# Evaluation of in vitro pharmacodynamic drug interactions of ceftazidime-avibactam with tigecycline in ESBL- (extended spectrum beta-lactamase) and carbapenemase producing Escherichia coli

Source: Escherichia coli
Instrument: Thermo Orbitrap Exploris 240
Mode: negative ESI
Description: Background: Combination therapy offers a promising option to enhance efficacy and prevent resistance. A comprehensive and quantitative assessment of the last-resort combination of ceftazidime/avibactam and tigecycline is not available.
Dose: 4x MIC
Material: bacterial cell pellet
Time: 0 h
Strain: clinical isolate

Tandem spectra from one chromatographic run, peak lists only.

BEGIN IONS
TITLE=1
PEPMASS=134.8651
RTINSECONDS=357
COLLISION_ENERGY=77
134.8656 100
88.9568 1
END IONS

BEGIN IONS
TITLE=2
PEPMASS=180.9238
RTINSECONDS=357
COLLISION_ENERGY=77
180.9245 19
112.9239 9
102.9938 9
83.9268 8
83.0252 100
END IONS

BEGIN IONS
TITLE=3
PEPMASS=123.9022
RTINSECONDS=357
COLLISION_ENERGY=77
123.9023 100
115.6544 4
100.7688 4
55.4627 5
END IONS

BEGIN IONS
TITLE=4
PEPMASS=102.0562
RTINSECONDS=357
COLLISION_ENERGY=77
102.0561 100
62.7127 20
END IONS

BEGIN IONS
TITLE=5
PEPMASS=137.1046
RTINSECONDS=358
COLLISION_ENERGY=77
137.1048 100
46.0016 1
END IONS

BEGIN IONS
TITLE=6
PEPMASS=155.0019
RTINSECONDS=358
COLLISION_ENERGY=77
146.8464 92
142.1674 79
140.9939 78
106.9848 85
106.9753 81
104.8679 100
92.0357 85
85.1194 85
70.0262 91
58.0172 80
57.0494 99
47.9402 84
45.9204 96
44.0187 95
END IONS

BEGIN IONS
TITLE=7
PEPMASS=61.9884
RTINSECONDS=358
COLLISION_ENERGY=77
61.9885 100
45.9935 7
END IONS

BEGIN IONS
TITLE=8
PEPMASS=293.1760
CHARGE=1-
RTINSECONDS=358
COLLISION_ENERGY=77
293.1792 3
236.1058 52
221.1550 100
220.1469 53
218.0961 5
193.1605 7
192.1163 9
71.0141 5
END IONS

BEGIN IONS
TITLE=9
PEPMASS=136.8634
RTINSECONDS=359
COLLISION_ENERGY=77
137.1048 100
136.8630 25
END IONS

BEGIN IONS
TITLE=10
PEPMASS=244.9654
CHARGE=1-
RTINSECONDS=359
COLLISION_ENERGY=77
194.2412 10
172.7035 10
128.6007 11
121.6805 9
66.8160 10
59.0140 100
END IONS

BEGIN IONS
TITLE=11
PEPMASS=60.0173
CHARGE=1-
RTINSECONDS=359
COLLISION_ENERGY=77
60.0173 100
END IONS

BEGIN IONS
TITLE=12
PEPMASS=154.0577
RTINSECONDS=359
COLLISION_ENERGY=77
47.9995 100
END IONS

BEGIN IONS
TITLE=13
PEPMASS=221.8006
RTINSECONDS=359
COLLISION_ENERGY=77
221.8016 15
123.9024 100
66.6467 6
END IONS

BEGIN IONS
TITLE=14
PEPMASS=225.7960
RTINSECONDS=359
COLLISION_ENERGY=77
225.7971 14
134.8833 10
127.8977 24
125.9001 100
123.9024 26
END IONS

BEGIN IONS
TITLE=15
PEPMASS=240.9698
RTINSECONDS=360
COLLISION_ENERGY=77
177.2284 4
150.0531 4
59.0139 100
END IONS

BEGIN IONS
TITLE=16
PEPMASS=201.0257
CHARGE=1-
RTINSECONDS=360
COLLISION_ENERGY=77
201.0255 8
157.0351 7
59.0139 100
END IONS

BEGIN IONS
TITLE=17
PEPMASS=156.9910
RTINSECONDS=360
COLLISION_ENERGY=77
112.9237 9
68.8855 7
59.0139 100
END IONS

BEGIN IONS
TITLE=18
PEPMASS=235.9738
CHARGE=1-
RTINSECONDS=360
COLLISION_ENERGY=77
192.1157 8
177.0929 6
134.9893 5
59.0139 100
END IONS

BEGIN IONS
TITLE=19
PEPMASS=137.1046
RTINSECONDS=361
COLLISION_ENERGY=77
137.1047 100
109.1039 1
93.0346 1
END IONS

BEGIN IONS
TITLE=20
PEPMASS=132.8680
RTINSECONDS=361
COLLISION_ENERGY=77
132.8680 100
71.0139 1
67.0139 1
55.8963 1
42.9895 1
END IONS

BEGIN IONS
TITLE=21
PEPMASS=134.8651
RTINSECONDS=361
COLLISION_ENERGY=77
134.8656 100
111.9925 1
108.5662 1
END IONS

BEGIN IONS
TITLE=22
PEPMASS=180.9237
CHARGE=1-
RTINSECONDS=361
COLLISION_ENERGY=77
180.9243 19
83.0252 100
71.4062 9
69.4230 7
56.5479 8
47.2580 9
41.0147 14
END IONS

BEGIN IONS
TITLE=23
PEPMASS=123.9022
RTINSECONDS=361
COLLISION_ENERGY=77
123.9021 100
115.7559 4
90.2416 4
78.0234 5
59.6761 4
57.5323 4
53.1583 5
END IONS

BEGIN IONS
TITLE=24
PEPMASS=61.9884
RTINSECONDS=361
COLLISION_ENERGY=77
61.9885 100
45.9935 7
END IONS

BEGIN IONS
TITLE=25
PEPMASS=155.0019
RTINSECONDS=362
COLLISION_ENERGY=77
153.0481 93
143.9843 100
47.9996 94
END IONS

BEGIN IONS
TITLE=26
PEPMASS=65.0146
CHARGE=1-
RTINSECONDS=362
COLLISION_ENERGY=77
65.0146 100
59.0978 6
END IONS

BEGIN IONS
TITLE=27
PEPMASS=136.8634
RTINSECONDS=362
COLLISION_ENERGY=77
136.8631 100
105.9753 3
93.0345 6
87.8731 2
87.1089 2
END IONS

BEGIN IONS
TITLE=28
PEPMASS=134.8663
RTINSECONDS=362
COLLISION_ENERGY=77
134.8656 100
43.9772 1
END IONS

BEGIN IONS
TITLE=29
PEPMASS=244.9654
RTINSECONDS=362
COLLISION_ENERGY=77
199.0025 9
116.8654 8
83.9858 12
62.0592 8
59.0139 100
END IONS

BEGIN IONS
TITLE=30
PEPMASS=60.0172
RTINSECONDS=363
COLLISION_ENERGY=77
60.0173 100
END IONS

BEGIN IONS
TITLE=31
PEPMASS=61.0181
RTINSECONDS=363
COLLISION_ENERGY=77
61.0182 100
END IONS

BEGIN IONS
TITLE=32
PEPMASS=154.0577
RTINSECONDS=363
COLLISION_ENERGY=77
154.0583 4
47.9995 100
END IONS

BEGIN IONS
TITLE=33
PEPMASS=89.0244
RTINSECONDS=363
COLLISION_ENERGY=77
89.0245 100
43.0191 34
END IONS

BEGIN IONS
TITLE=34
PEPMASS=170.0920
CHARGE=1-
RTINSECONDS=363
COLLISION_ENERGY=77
170.0925 34
153.0657 100
72.0093 44
65.0045 11
63.0569 10
END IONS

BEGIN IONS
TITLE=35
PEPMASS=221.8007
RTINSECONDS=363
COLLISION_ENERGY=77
221.8016 12
123.9023 100
95.9961 5
END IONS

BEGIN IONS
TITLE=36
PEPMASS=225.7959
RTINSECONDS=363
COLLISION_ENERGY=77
225.7972 14
127.8983 18
125.8998 100
123.9026 28
118.0982 12
END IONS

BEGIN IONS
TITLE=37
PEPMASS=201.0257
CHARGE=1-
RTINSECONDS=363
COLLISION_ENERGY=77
201.0254 9
157.0360 5
59.0139 100
END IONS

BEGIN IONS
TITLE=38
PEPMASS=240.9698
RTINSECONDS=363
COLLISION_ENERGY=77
176.0693 3
59.0139 100
END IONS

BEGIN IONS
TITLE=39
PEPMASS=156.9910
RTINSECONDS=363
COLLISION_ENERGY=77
74.6263 5
65.7856 6
59.0139 100
45.2412 6
END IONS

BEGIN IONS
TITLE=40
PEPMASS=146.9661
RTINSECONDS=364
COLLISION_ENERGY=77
121.0225 2
116.0578 2
75.8849 2
71.0506 4
61.9885 100
45.9934 3
END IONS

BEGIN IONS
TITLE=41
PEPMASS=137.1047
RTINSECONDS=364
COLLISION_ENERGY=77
137.1048 100
93.0348 5
END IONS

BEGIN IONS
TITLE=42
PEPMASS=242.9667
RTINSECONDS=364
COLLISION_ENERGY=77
157.0377 7
115.3683 6
113.3227 6
59.2657 7
59.0139 100
58.8542 7
56.7248 6
50.7760 7
END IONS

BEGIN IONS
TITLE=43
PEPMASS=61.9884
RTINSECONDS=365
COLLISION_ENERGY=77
61.9885 100
45.9935 7
END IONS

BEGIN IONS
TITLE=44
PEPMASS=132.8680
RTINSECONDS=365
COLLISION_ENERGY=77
132.8680 100
75.7183 2
75.4548 2
72.1732 2
72.1621 2
41.0117 1
END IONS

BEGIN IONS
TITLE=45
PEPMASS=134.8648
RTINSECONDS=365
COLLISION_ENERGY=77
134.8656 100
89.3167 2
80.7828 2
41.2244 2
END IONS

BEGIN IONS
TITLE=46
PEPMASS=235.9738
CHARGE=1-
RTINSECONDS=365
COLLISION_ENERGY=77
154.0584 12
112.1479 7
86.0231 6
61.0260 6
59.0139 100
END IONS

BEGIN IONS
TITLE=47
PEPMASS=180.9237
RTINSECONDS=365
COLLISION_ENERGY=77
155.9302 15
144.1516 17
83.0251 100
80.9168 88
78.9190 24
76.9259 15
71.0479 13
57.0188 15
57.0154 18
END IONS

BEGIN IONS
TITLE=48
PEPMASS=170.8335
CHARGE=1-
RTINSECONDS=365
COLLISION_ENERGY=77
170.8336 100
159.5993 6
67.4733 5
END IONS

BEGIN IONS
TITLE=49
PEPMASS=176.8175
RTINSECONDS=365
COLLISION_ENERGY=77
176.8175 100
154.4661 6
101.2830 6
78.9191 61
63.9014 5
51.8187 6
END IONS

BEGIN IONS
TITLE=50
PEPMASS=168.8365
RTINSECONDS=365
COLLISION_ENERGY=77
168.8367 100
99.0003 6
61.7512 6
42.8448 6
END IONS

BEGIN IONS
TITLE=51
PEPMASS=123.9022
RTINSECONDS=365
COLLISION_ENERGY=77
123.9023 100
102.5966 5
80.5527 4
65.6440 4
57.4262 4
END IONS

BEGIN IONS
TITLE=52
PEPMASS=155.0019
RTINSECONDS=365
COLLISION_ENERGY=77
128.5554 94
78.6088 90
55.3994 85
53.8459 100
END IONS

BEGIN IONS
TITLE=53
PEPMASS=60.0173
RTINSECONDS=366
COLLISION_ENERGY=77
60.0173 100
END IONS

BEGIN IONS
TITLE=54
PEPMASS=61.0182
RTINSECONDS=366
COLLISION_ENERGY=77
61.0182 100
53.0178 1
50.9014 1
END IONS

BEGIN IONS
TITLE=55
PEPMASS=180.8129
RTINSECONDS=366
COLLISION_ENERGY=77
180.8131 100
154.1402 5
83.0254 18
80.9169 53
78.9190 6
58.9986 5
END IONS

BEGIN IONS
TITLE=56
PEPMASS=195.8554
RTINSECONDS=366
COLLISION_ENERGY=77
154.0109 2
61.9885 100
58.8889 2
45.9935 3
END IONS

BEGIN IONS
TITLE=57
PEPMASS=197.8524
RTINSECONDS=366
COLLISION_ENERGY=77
197.8528 3
160.0148 2
61.9885 100
45.9936 4
END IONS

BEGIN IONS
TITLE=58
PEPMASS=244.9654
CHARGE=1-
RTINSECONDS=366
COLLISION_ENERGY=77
131.6417 12
107.7115 14
61.9886 22
59.0139 100
END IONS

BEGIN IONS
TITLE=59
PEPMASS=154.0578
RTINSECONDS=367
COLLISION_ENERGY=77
154.0582 4
105.0513 3
47.9995 100
END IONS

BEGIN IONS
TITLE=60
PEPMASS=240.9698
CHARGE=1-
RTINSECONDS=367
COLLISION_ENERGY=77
92.9000 4
61.9886 6
59.0140 100
END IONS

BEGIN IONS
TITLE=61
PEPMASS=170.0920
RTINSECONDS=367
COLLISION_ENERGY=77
170.0920 90
153.0655 100
116.8898 14
80.9170 26
72.0093 48
END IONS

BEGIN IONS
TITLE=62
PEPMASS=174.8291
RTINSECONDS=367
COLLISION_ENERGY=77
174.8289 100
131.5976 10
106.4925 9
52.0047 8
43.2302 9
END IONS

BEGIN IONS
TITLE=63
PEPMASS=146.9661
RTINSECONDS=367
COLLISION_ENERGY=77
61.9885 100
45.9936 3
END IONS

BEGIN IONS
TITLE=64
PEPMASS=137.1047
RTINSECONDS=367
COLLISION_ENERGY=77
137.1048 100
94.9806 2
93.0347 5
END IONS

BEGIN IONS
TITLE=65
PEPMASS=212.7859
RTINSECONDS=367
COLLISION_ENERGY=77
212.7860 35
78.9190 100
END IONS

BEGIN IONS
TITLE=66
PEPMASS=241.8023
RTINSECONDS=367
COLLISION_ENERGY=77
241.8015 4
61.9885 100
59.0142 2
END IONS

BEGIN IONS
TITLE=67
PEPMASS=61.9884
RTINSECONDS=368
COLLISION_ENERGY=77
61.9885 100
45.9935 7
END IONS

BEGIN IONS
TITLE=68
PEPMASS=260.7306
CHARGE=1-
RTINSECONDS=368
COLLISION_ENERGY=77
260.7308 58
205.9256 4
80.9169 100
78.9190 78
END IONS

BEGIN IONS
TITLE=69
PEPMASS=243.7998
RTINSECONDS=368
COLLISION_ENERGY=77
243.8000 2
80.0265 2
61.9885 100
59.0141 4
END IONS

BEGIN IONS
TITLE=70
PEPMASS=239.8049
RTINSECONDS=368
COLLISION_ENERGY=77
239.8054 3
153.9278 2
134.9608 3
118.9167 2
61.9885 100
END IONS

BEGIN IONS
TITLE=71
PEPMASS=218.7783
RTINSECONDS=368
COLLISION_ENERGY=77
218.7784 38
80.9169 100
78.9190 40
59.0139 2
END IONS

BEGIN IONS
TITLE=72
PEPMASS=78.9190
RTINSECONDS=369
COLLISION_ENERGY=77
78.9190 100
53.1771 3
48.8231 3
47.5183 3
END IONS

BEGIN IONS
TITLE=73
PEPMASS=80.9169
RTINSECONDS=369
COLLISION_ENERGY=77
80.9170 100
68.0815 3
56.4470 3
46.8453 3
42.2571 3
40.4072 3
END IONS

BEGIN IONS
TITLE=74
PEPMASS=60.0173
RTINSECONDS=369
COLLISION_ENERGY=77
60.0173 100
END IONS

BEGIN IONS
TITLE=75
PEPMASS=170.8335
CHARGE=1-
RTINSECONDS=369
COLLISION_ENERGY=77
170.8335 100
141.1048 3
81.3903 3
62.3335 3
58.3069 3
55.5553 2
END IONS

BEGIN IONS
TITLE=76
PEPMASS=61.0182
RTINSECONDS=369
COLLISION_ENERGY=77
61.0181 100
END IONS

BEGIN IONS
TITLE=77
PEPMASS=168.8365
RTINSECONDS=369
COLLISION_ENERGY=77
168.8363 100
135.6870 5
79.4639 5
53.4301 3
51.3643 3
END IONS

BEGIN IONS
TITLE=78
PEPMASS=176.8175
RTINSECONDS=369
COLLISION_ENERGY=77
176.8170 100
109.0620 4
78.9190 50
70.0183 4
END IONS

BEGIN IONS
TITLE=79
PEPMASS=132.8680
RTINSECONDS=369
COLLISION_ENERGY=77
132.8680 100
105.8450 5
56.6047 5
END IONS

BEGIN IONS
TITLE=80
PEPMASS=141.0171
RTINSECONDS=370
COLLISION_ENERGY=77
59.0139 100
END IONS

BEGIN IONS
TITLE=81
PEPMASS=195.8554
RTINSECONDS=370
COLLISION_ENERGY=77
61.9884 100
45.9936 4
END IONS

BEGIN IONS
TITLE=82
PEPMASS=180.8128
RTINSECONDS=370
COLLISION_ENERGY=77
180.8132 100
131.0995 4
125.9656 4
83.0254 5
80.9171 46
78.9192 11
70.0914 4
END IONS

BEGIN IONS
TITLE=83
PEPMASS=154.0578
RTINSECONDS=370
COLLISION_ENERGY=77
154.0578 3
105.0510 2
47.9995 100
END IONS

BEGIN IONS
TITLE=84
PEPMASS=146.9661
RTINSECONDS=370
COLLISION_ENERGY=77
61.9885 100
45.9935 5
END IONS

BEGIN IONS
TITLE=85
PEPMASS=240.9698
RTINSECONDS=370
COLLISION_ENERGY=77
80.9173 4
61.9886 13
59.9325 4
59.0139 100
END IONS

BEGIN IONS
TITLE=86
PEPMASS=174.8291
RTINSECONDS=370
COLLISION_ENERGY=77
174.8288 100
114.7010 8
72.8482 7
49.7729 8
46.8168 7
END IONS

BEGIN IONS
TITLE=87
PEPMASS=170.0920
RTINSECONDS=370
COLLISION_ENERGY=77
170.0922 54
153.0654 100
130.8435 15
80.9171 39
72.0092 35
END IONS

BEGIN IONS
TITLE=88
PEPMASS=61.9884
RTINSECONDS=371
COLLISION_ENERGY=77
61.9884 100
45.9935 7
END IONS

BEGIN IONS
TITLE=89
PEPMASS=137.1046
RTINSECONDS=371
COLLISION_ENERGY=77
137.1047 100
105.3086 2
78.2864 2
END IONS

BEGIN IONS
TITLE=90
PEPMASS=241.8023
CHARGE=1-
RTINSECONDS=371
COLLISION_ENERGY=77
241.8032 4
61.9884 100
END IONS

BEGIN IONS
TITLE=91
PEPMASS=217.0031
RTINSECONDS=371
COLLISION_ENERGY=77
174.9925 7
80.9169 100
78.9190 78
59.0139 27
END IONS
